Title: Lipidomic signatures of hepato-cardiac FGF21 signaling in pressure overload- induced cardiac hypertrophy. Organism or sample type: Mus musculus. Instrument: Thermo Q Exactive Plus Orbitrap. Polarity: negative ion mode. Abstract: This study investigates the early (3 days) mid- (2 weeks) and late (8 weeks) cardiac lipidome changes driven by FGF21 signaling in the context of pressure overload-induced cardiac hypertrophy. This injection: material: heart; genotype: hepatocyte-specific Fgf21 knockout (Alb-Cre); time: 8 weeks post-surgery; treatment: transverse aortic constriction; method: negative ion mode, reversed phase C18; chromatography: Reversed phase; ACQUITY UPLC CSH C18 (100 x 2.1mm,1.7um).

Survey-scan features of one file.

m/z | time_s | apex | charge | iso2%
291.007 | 362 | 1.2e5 | - | -
874.561 | 362 | 8.1e4 | 1 | -
551.033 | 362 | 7.6e4 | - | -
778.540 | 362 | 6.8e4 | - | -
421.012 | 362 | 6.5e4 | - | -
597.056 | 362 | 5.7e4 | - | -
817.559 | 363 | 1.1e5 | - | -
241.010 | 363 | 1.1e5 | - | -
341.858 | 363 | 9.0e4 | - | -
742.632 | 363 | 9.0e4 | - | -
235.930 | 363 | 6.2e4 | - | -
744.498 | 364 | 3.2e5 | 1 | -
1025.507 | 364 | 1.4e5 | - | -
273.017 | 364 | 9.6e4 | - | -
894.570 | 364 | 6.9e4 | - | -
308.998 | 364 | 6.1e4 | - | -
329.004 | 364 | 6.1e4 | - | -
342.855 | 364 | 1.2e5 | - | -
170.986 | 364 | 1.2e5 | - | -
1024.509 | 364 | 8.6e4 | - | -
371.015 | 364 | 8.2e4 | - | -
230.988 | 364 | 6.4e4 | - | -
212.997 | 364 | 6.2e4 | - | -
816.555 | 365 | 1.6e5 | - | -
944.564 | 365 | 8.3e4 | - | -
866.548 | 365 | 7.7e4 | - | -
332.998 | 365 | 6.6e4 | - | -
163.912 | 365 | 6.3e4 | - | -
235.145 | 365 | 5.9e4 | - | -
893.567 | 365 | 1.3e5 | - | -
990.554 | 365 | 1.2e5 | 1 | -
1026.508 | 365 | 1.1e5 | - | -
186.998 | 365 | 1.0e5 | - | -
178.856 | 365 | 6.8e4 | - | -
760.559 | 365 | 6.3e4 | - | -
193.926 | 366 | 1.1e5 | - | -
174.955 | 366 | 9.3e4 | - | -
233.004 | 366 | 8.6e4 | - | -
483.009 | 366 | 6.4e4 | - | -
399.010 | 366 | 6.0e4 | - | -
593.044 | 366 | 5.8e4 | - | -
369.000 | 366 | 5.7e4 | - | -
746.606 | 367 | 1.3e5 | - | -
262.995 | 367 | 8.7e4 | - | -
204.989 | 367 | 7.6e4 | - | -
840.623 | 367 | 7.5e4 | - | -
433.012 | 367 | 7.0e4 | - | -
212.910 | 367 | 5.8e4 | - | -
838.541 | 368 | 1.3e5 | - | -
245.004 | 368 | 9.0e4 | - | -
176.857 | 368 | 8.2e4 | - | -
182.986 | 368 | 6.5e4 | - | -
762.601 | 369 | 2.1e5 | 1 | -
210.848 | 369 | 1.5e5 | - | -
311.163 | 369 | 1.4e5 | - | -
338.858 | 369 | 9.6e4 | - | -
279.171 | 369 | 9.6e4 | - | -
212.997 | 369 | 8.1e4 | - | -
561.037 | 369 | 6.7e4 | - | -
710.650 | 369 | 6.5e4 | - | -
365.005 | 369 | 6.2e4 | - | -
515.015 | 369 | 5.8e4 | - | -
246.824 | 369 | 3.3e5 | - | -
242.906 | 369 | 3.0e5 | - | -
244.823 | 369 | 2.2e5 | - | -
201.858 | 369 | 1.9e5 | - | -
242.823 | 369 | 1.7e5 | - | -
245.824 | 369 | 1.3e5 | - | -
334.855 | 369 | 1.3e5 | - | -
161.912 | 369 | 1.1e5 | - | -
219.113 | 369 | 1.1e5 | - | -
258.901 | 369 | 1.1e5 | - | -
332.856 | 369 | 8.9e4 | - | -
772.526 | 369 | 8.8e4 | - | -
243.906 | 369 | 7.3e4 | - | -
481.013 | 369 | 6.7e4 | - | -
575.053 | 369 | 6.6e4 | - | -
202.993 | 369 | 6.6e4 | - | -
336.993 | 369 | 6.4e4 | - | -
397.031 | 369 | 6.2e4 | - | -
427.021 | 369 | 6.0e4 | - | -
209.880 | 369 | 5.9e4 | - | -
937.454 | 370 | 2.8e5 | 1 | -
934.456 | 370 | 2.5e5 | 1 | 85
844.596 | 370 | 2.2e5 | 1 | -
221.129 | 370 | 1.4e5 | - | -
333.857 | 370 | 1.2e5 | - | -
150.888 | 370 | 1.2e5 | - | -
339.008 | 370 | 8.8e4 | - | -
216.853 | 370 | 8.7e4 | - | -
333.018 | 370 | 8.2e4 | - | -
267.006 | 370 | 8.2e4 | - | -
176.071 | 370 | 8.2e4 | - | -
279.164 | 370 | 7.9e4 | - | -
806.535 | 370 | 7.6e4 | - | -
187.096 | 370 | 7.2e4 | - | -
495.029 | 370 | 7.1e4 | - | -
166.086 | 370 | 7.0e4 | - | -
156.065 | 370 | 6.8e4 | - | -
563.033 | 370 | 6.4e4 | - | -
431.016 | 370 | 6.2e4 | - | -
181.856 | 370 | 6.1e4 | - | -
653.044 | 370 | 6.0e4 | - | -
659.515 | 370 | 5.9e4 | - | -
609.038 | 370 | 5.9e4 | - | -
243.824 | 371 | 2.4e5 | - | -
759.519 | 371 | 1.7e5 | 1 | -
176.858 | 371 | 1.6e5 | - | -
206.850 | 371 | 1.5e5 | - | -
856.511 | 371 | 1.2e5 | 1 | -
330.857 | 371 | 1.0e5 | - | -
201.879 | 371 | 8.8e4 | - | -
335.856 | 371 | 8.3e4 | - | -
429.037 | 371 | 6.2e4 | - | -
627.029 | 371 | 6.2e4 | - | -
206.878 | 371 | 5.9e4 | - | -
209.849 | 372 | 1.9e5 | - | -
199.850 | 372 | 1.6e5 | - | -
211.849 | 372 | 1.1e5 | - | -
204.878 | 372 | 8.8e4 | - | -
208.848 | 372 | 8.8e4 | - | -
214.846 | 372 | 8.4e4 | - | -
230.988 | 372 | 7.7e4 | - | -
403.022 | 372 | 6.5e4 | - | -
184.858 | 372 | 6.3e4 | - | -
513.019 | 372 | 6.1e4 | - | -
549.038 | 372 | 5.7e4 | - | -
177.859 | 373 | 3.3e5 | - | -
174.860 | 373 | 2.9e5 | - | -
240.825 | 373 | 2.3e5 | - | -
810.567 | 373 | 2.0e5 | 1 | -
336.856 | 373 | 1.7e5 | - | -
248.826 | 373 | 1.3e5 | - | -
207.878 | 373 | 1.3e5 | - | -
405.017 | 373 | 1.1e5 | - | -
200.997 | 373 | 8.8e4 | - | -
198.863 | 373 | 7.9e4 | - | -
179.859 | 374 | 2.2e5 | - | -
182.855 | 374 | 1.7e5 | - | -
746.613 | 374 | 1.6e5 | 1 | -
214.851 | 374 | 1.3e5 | - | -
205.877 | 374 | 8.4e4 | - | -
309.174 | 374 | 7.3e4 | - | -
248.999 | 374 | 5.9e4 | - | -
178.858 | 375 | 3.2e5 | - | -
789.696 | 375 | 2.9e5 | - | -
182.860 | 375 | 1.9e5 | - | -
210.848 | 375 | 1.8e5 | - | -
709.647 | 375 | 1.3e5 | - | -
211.846 | 375 | 6.4e4 | - | -
541.031 | 375 | 5.7e4 | - | -
159.055 | 375 | 7.8e4 | - | -
363.029 | 375 | 7.5e4 | - | -
489.038 | 375 | 6.6e4 | - | -
625.032 | 375 | 6.3e4 | - | -
519.027 | 375 | 6.2e4 | - | -
705.058 | 375 | 6.0e4 | - | -
597.019 | 375 | 5.9e4 | - | -
474.286 | 376 | 7.2e4 | - | -
563.016 | 376 | 6.2e4 | - | -
746.615 | 377 | 2.2e5 | - | -
831.499 | 377 | 9.8e4 | - | -
212.845 | 377 | 6.7e4 | - | -
902.592 | 378 | 3.4e5 | 1 | -
1063.432 | 378 | 1.6e5 | - | -
613.050 | 378 | 6.3e4 | - | -
1060.431 | 379 | 1.4e5 | - | -
197.002 | 379 | 1.0e5 | - | -
413.026 | 379 | 9.2e4 | - | -
579.028 | 379 | 8.9e4 | - | -
975.490 | 379 | 1.6e5 | - | -
231.931 | 379 | 8.7e4 | - | -
830.496 | 380 | 1.8e5 | - | -
255.233 | 380 | 1.3e5 | - | -
878.429 | 381 | 3.7e5 | 1 | -
767.543 | 381 | 2.6e5 | - | -
180.855 | 381 | 1.2e5 | - | -
179.856 | 381 | 1.1e5 | - | -
349.013 | 381 | 1.0e5 | - | -
763.205 | 381 | 8.0e4 | - | -
299.016 | 381 | 6.2e4 | - | -
816.533 | 381 | 2.0e5 | - | -
860.439 | 382 | 2.6e5 | - | -
806.535 | 382 | 1.8e5 | - | -
910.439 | 382 | 1.8e5 | - | -
327.233 | 382 | 1.2e5 | - | -
495.029 | 382 | 1.1e5 | - | -
340.203 | 383 | 1.8e5 | - | -
545.025 | 383 | 9.9e4 | - | -
267.009 | 383 | 9.1e4 | - | -
912.440 | 383 | 2.0e5 | - | -
848.545 | 383 | 1.7e5 | - | -
843.551 | 383 | 1.6e5 | 1 | -
561.037 | 383 | 8.7e4 | - | -
285.000 | 383 | 8.6e4 | - | -
758.513 | 384 | 2.2e5 | - | -
317.007 | 384 | 7.2e4 | - | -
339.009 | 385 | 8.5e4 | - | -
333.018 | 385 | 6.7e4 | - | -
309.174 | 385 | 6.6e4 | - | -
